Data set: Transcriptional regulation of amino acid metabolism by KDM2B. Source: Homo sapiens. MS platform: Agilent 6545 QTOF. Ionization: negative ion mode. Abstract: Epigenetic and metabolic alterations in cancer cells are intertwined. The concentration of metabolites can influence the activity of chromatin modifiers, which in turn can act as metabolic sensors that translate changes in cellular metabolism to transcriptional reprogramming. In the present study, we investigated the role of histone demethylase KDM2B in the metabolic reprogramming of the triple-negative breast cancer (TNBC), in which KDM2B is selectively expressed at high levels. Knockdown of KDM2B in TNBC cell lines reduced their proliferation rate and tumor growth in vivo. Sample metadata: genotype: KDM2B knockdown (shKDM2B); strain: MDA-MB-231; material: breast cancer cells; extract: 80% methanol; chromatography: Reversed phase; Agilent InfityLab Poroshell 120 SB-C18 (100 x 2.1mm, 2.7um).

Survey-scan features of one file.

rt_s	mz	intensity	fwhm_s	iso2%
900	545.006	5.6e4	5	-
900	603.007	4.9e4	31	-
900	442.996	4.4e4	6	-
900	285.126	2.5e5	6	-
900	679.021	6.4e4	29	-
900	631.021	5.9e4	25	-
900	593.026	5.7e4	22	-
900	463.021	5.2e4	4	-
900	649.010	4.0e4	39	-
900	334.996	3.8e4	5	-
901	615.048	7.0e4	22	-
901	531.008	6.8e4	41	-
901	584.998	4.9e4	7	-
901	775.041	3.7e4	28	-
901	418.996	4.9e4	4	-
902	353.180	4.3e4	9	-
902	343.159	4.0e4	3	-
902	311.223	8.9e4	5	-
902	103.023	8.7e4	23	-
902	571.022	5.7e4	17	-
902	625.031	4.2e4	7	-
903	341.179	1.0e5	8	-
903	466.995	5.7e4	6	-
903	499.002	5.3e4	39	-
903	627.027	4.2e4	8	-
903	475.001	5.4e4	8	-
903	315.182	4.8e4	6	-
903	655.000	4.7e4	52	-
903	625.010	3.8e4	11	-
904	511.002	5.1e4	8	-
904	241.181	4.4e4	6	-
904	278.052	4.3e4	35	-
905	287.223	7.5e4	7	-
905	541.012	6.2e4	5	-
905	459.009	3.7e4	4	-
905	445.010	4.5e4	7	-
906	184.983	4.2e4	3	-
906	467.015	4.6e4	4	-
906	403.002	4.4e4	9	-
906	479.015	4.2e4	9	-
907	345.169	8.2e4	3	-
907	533.005	6.2e4	15	-
907	647.056	4.8e4	4	-
907	687.005	4.6e4	43	-
908	311.132	1.1e5	3	-
908	215.165	2.8e5	4	-
908	285.207	1.4e5	5	-
908	483.109	7.7e4	5	-
909	595.022	5.0e4	6	-
909	351.185	5.0e4	13	-
909	511.021	4.6e4	13	-
909	647.013	5.5e4	20	-
909	161.044	5.1e4	10	-
910	343.213	2.5e5	4	-
910	243.196	1.8e5	4	-
910	615.009	5.6e4	12	-
910	419.032	4.8e4	9	-
910	488.999	4.6e4	6	-
910	659.014	3.8e4	17	-
911	701.022	6.6e4	51	-
911	500.999	5.3e4	17	-
911	571.021	4.9e4	28	-
911	284.223	4.6e4	4	-
911	476.998	4.2e4	8	-
911	765.036	3.9e4	37	-
911	565.012	6.6e4	10	-
911	733.029	6.1e4	59	-
911	497.006	5.9e4	11	-
911	465.018	5.6e4	7	-
911	466.996	4.7e4	19	-
911	677.046	3.8e4	14	-
912	461.080	2.4e5	5	-
912	493.091	2.0e5	5	-
912	447.085	1.9e5	5	-
912	469.110	6.5e4	3	-
912	538.117	6.1e4	5	-
912	381.107	6.0e4	3	-
912	851.213	5.2e4	4	-
912	553.129	4.7e4	4	-
912	521.024	4.6e4	5	-
912	727.040	4.2e4	6	-
912	621.037	4.2e4	12	-
912	638.160	4.0e4	3	-
912	627.027	3.8e4	8	-
912	498.291	3.6e5	5	-
912	539.113	8.0e4	4	-
912	497.025	5.5e4	9	-
912	540.991	5.4e4	10	-
912	503.015	5.3e4	13	-
912	729.018	4.6e4	50	-
912	365.024	4.4e4	37	-
912	477.018	3.8e4	7	-
913	173.027	1.5e5	198	-
914	585.018	5.3e4	12	-
914	464.999	4.0e4	3	-
914	269.131	2.6e5	8	-
914	194.029	5.8e4	176	-
914	617.004	4.5e4	19	-
914	418.996	4.1e4	10	-
915	521.004	4.7e4	19	-
915	747.046	4.5e4	33	-
915	779.052	3.9e4	41	-
916	311.223	1.2e5	7	-
916	146.011	4.0e4	173	-
916	751.019	3.7e4	31	-
917	469.029	6.1e4	17	-
917	471.008	4.3e4	5	-
917	227.165	4.0e4	4	-
917	595.003	3.6e4	3	-
917	340.188	8.3e4	4	-
917	481.013	5.0e4	212	-
917	589.032	4.1e4	4	-
918	283.192	8.1e4	5	-
918	533.005	5.4e4	8	-
918	545.024	5.1e4	15	-
918	465.018	4.9e4	50	-
918	243.160	4.8e4	4	-
918	625.010	4.0e4	10	-
918	435.008	3.9e4	18	-
918	524.997	3.8e4	9	-
918	729.056	3.8e4	6	-
918	363.072	3.8e4	18	-
919	247.170	5.1e4	4	-
919	509.005	4.7e4	6	-
919	557.006	3.7e4	5	-
920	327.218	4.8e4	8	-
920	215.165	4.6e4	4	-
921	385.011	4.3e4	108	-
922	355.195	8.1e4	11	-
922	273.127	4.0e4	19	-
922	351.048	3.9e4	6	-
923	409.108	6.2e4	5	-
923	607.021	3.9e4	28	-
923	551.014	4.9e4	6	-
923	403.002	3.9e4	20	-
923	445.011	3.7e4	20	-
924	525.017	3.9e4	6	-
924	475.021	3.7e4	12	-
925	161.044	4.6e4	7	-
925	545.024	4.5e4	4	-
926	584.998	4.1e4	15	-
926	507.026	3.6e4	5	-
926	517.012	3.6e4	17	-
926	540.992	4.6e4	5	-
926	617.026	4.0e4	10	-
926	463.022	3.8e4	15	-
926	497.006	3.7e4	5	-
926	581.005	3.6e4	6	-
927	595.022	4.0e4	34	-
927	279.054	1.0e5	266	-
927	497.024	4.6e4	36	-
927	525.017	4.1e4	12	-
927	615.008	3.7e4	7	-
928	498.291	6.8e4	4	-
928	399.027	5.6e4	4	-
928	565.012	4.4e4	14	-
928	501.036	4.0e4	20	-
928	453.017	3.7e4	4	-
929	448.307	2.8e5	4	-
929	267.160	7.7e4	4	-
929	287.223	5.7e4	5	-
929	545.024	4.4e4	2	-
929	589.011	3.7e4	14	-
929	283.001	3.6e4	61	-
929	160.975	4.6e4	18	-
930	451.003	4.4e4	20	-
931	341.179	2.4e5	5	-
932	305.187	1.4e5	5	-
932	262.182	6.4e4	4	-
932	453.287	2.0e5	4	-
933	441.098	1.9e5	5	-
933	407.281	9.5e4	4	-
933	582.343	3.8e4	4	-
933	545.006	3.7e4	5	-
933	361.108	3.6e4	4	-
933	453.099	8.7e4	4	-
933	255.233	7.0e4	18	-
933	161.044	4.2e4	8	-
933	533.005	4.0e4	11	-
933	561.018	3.6e4	9	-
934	583.041	4.6e4	14	-
934	256.192	4.2e4	4	-
935	215.165	6.6e4	4	-
935	241.181	3.7e4	5	-
935	541.012	4.0e4	5	-
935	419.032	3.9e4	15	-
937	296.617	4.2e4	36	-
937	467.014	3.7e4	19	-
938	409.094	7.1e4	4	-
940	315.254	1.2e5	5	-
940	293.179	6.6e4	5	-
941	341.164	2.5e5	4	38
941	103.023	7.3e4	6	-
941	234.186	5.5e4	5	-
942	548.998	4.1e4	14	-
942	313.239	1.6e5	5	-
942	551.015	3.9e4	4	-
943	250.057	1.7e5	161	-
943	448.307	3.6e4	3	-
944	287.223	2.7e5	7	-
